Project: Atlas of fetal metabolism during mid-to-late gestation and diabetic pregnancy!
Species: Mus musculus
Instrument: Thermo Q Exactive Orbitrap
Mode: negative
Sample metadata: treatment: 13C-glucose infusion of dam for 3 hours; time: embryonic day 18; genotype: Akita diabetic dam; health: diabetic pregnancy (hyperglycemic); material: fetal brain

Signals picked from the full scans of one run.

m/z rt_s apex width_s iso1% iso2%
714.5927 1140 1.6e4 35 - -
116.9251 1144 2.3e5 17 - -
194.9478 1144 9.5e4 66 - -
72.9751 1144 8.8e4 28 - -
183.0301 1144 7.6e4 69 - -
202.9166 1144 5.7e4 72 - -
116.9493 1144 4.4e4 45 - -
577.6868 1144 2.7e4 31 - -
627.6649 1144 2.4e4 28 - -
614.6369 1144 2.2e4 49 - -
362.7942 1144 1.5e4 35 - -
872.4877 1144 1.5e4 38 - -
516.7180 1147 3.4e4 35 - -
818.5586 1147 2.3e4 52 - -
509.7300 1147 2.3e4 38 - -
570.6991 1147 1.9e4 21 - -
584.6884 1147 1.5e4 35 - -
696.6208 1151 3.4e4 52 - -
116.9727 1154 1.4e5 18 - -
95.0035 1154 2.1e4 152 - -
517.7172 1154 2.0e4 45 - -
527.7088 1154 1.7e4 21 - -
182.9547 1158 8.3e4 104 - -
178.9019 1161 1.5e4 215 - -
103.9974 1161 1.2e4 208 - -
94.9545 1168 2.0e4 104 - -
185.0287 1168 1.7e4 38 - -
94.9820 1168 1.3e4 31 - -
508.7143 1168 1.2e4 17 - -
182.9817 1171 1.8e4 62 - -
534.7085 1171 1.6e4 28 - -
182.9415 1171 1.5e4 42 - -
522.7244 1171 1.2e4 24 - -
492.7409 1171 1.2e4 24 - -
116.9547 1175 2.9e4 21 - -
498.7363 1175 1.5e4 52 - -
370.8036 1179 2.0e4 41 - -
396.7947 1179 1.8e4 62 - -
117.9532 1179 1.6e4 45 - -
496.7523 1179 1.5e4 41 - -
348.8378 1179 1.4e4 28 - -
142.0858 1179 1.2e4 499 - -
314.8498 1182 3.4e4 73 - -
470.7597 1182 1.8e4 31 - -
270.8478 1182 1.4e4 31 - -
392.7730 1182 1.3e4 31 - -
184.9345 1185 2.5e4 52 - -
294.8505 1185 2.1e4 45 - -
380.8212 1185 2.0e4 45 - -
365.9655 1185 1.9e4 34 - -
336.8077 1185 1.8e4 41 - -
118.0075 1185 1.6e4 212 - -
324.8548 1185 1.6e4 21 - -
272.8368 1185 1.5e4 38 - -
518.7335 1185 1.2e4 27 - -
266.8917 1189 1.9e4 38 - -
245.9766 1189 1.4e4 246 - -
458.7992 1189 1.2e4 55 - -
254.8618 1192 4.4e4 48 - -
298.8754 1192 3.1e4 38 - -
376.7980 1192 2.3e4 45 - -
94.9696 1192 1.5e4 45 - -
308.8480 1192 1.3e4 17 - -
442.7677 1192 1.3e4 34 - -
256.8948 1192 1.3e4 31 - -
426.7946 1192 1.2e4 32 - -
326.8503 1196 8.1e4 32 - -
210.9250 1196 5.4e4 42 - -
216.9300 1196 5.1e4 38 - -
278.8765 1196 3.5e4 24 - -
360.8238 1196 2.9e4 28 - -
320.8329 1196 2.2e4 28 - -
328.8484 1196 1.5e4 24 - -
192.9144 1196 1.5e4 32 - -
256.8625 1196 1.5e4 17 - -
364.8473 1196 1.4e4 38 - -
426.8072 1196 1.4e4 42 - -
408.8064 1196 1.3e4 24 - -
354.8295 1196 1.2e4 24 - -
344.8502 1199 2.7e4 45 - -
366.8427 1199 2.6e4 32 - -
222.9097 1199 2.6e4 28 - -
386.8250 1199 1.8e4 24 - -
352.8398 1199 1.5e4 63 - -
470.8068 1199 1.2e4 25 - -
492.7893 1199 1.2e4 21 - -
120.9708 1203 1.9e5 482 - -
244.9048 1203 1.1e5 49 - -
270.8922 1203 6.2e4 38 - -
238.8881 1203 5.3e4 49 - -
262.9026 1203 3.7e4 35 - -
330.8586 1203 2.7e4 45 - -
282.9021 1203 2.3e4 38 - -
392.8330 1203 2.2e4 53 - -
250.9178 1203 2.1e4 42 - -
432.8147 1203 1.3e4 25 - -
187.9330 1203 1.3e4 42 - -
370.8512 1206 2.6e4 63 - -
95.0035 1206 1.9e4 87 - -
327.9839 1206 1.7e4 49 - -
310.8844 1206 1.5e4 35 - -
430.8172 1206 1.3e4 49 - -
240.9207 1206 1.2e4 35 - -
287.9916 1206 1.2e4 63 - -
196.9307 1206 1.2e4 25 - -
310.8764 1210 5.0e4 49 - -
304.8595 1210 1.7e4 49 - -
292.8742 1210 1.7e4 35 - -
174.9167 1210 1.5e4 77 - -
288.8943 1213 2.7e4 177 - -
350.8688 1213 2.3e4 49 - -
322.8701 1213 1.3e4 42 - -
182.8986 1217 8.0e4 28 - -
184.8931 1220 2.6e4 56 - -
94.9545 1220 1.8e4 74 - -
336.8667 1224 3.0e4 197 - -
178.9742 1224 2.5e4 167 - -
182.9954 1224 2.2e4 21 - -
140.9766 1227 9.2e4 184 - -
206.9486 1227 6.7e4 180 - -
266.9284 1227 1.9e4 164 - -
342.8714 1227 1.2e4 139 - -
183.0277 1231 7.9e4 21 - -
158.9425 1231 2.2e4 163 - -
182.9347 1234 8.8e4 97 - -
182.9302 1234 5.4e4 17 - -
182.9985 1234 1.5e4 24 - -
316.8914 1234 1.4e4 174 - -
182.9552 1238 7.4e4 139 - -
171.9588 1238 1.3e4 183 - -
122.9660 1248 2.1e5 187 - -
354.8773 1248 6.6e4 170 - -
370.8918 1248 1.4e4 146 - -
352.8931 1248 1.3e4 152 - -
200.9561 1252 5.8e4 164 - -
182.8983 1259 8.4e4 49 - -
224.9144 1259 1.5e4 170 - -
300.9156 1259 1.3e4 150 - -
183.0283 1262 8.5e4 28 - -
182.9303 1262 3.7e4 38 - -
194.9511 1266 1.1e5 167 - -
176.9406 1266 2.2e4 163 - -
76.9898 1266 1.2e4 177 - -
254.9182 1269 1.6e5 170 - -
118.9500 1269 1.6e4 177 - -
376.8593 1273 3.5e4 173 - -
251.9462 1273 2.9e4 177 - -
160.9633 1273 2.3e4 167 - -
185.0283 1273 2.1e4 56 - -
372.8751 1273 1.9e4 167 - -
300.9033 1273 1.3e4 170 - -
276.9005 1276 2.0e4 167 - -
260.9227 1276 1.3e4 150 - -
447.9944 1276 1.3e4 166 - -
78.9575 1280 1.7e4 242 - -
192.9744 1287 1.7e4 153 - -
252.9429 1290 2.3e4 163 - -
141.9649 1290 1.5e4 163 - -
314.8849 1294 9.1e4 180 - -
332.8951 1294 4.6e4 177 - -
234.9438 1294 3.1e4 160 - -
182.9554 1297 6.8e4 98 - -
134.9840 1297 6.3e4 167 - -
198.9482 1297 1.7e4 163 - -
96.9586 1297 1.3e4 194 - -
316.8806 1297 1.2e4 174 - -
182.9378 1301 6.8e4 18 - -
184.9347 1301 2.2e4 24 - -
94.9697 1301 1.4e4 14 - -
294.9105 1304 4.0e4 160 - -
329.9233 1304 3.1e4 180 - -
255.9177 1304 1.7e4 160 - -
182.9303 1308 5.0e4 32 - -
276.9251 1308 2.0e4 150 - -
173.9687 1308 1.5e4 167 - -
105.9343 1311 2.5e4 21 - -
254.9299 1311 1.9e4 153 - -
296.8815 1311 1.7e4 208 - -
272.8822 1311 1.3e4 88 - -
394.8584 1311 1.2e4 146 - -
232.9360 1311 1.2e4 177 - -
182.9350 1315 8.7e4 49 - -
184.9314 1315 2.9e4 35 - -
133.0168 1315 1.5e4 215 - -
168.9597 1318 3.3e4 160 - -
212.9492 1321 1.8e4 156 - -
158.9745 1325 2.2e4 160 - -
328.8868 1325 1.6e4 149 - -
154.9707 1329 3.5e4 160 - -
232.9485 1329 2.1e4 153 - -
152.9820 1332 2.3e4 156 - -
388.8523 1332 1.5e4 170 - -
136.9479 1332 1.3e4 153 - -
182.9906 1335 7.9e4 48 - -
182.9373 1335 7.9e4 27 - -
243.9795 1335 3.9e4 359 - -
330.9206 1335 1.9e4 176 - -
292.9153 1335 1.8e4 150 - -
234.9316 1335 1.6e4 180 - -
315.8843 1338 1.9e4 176 - -
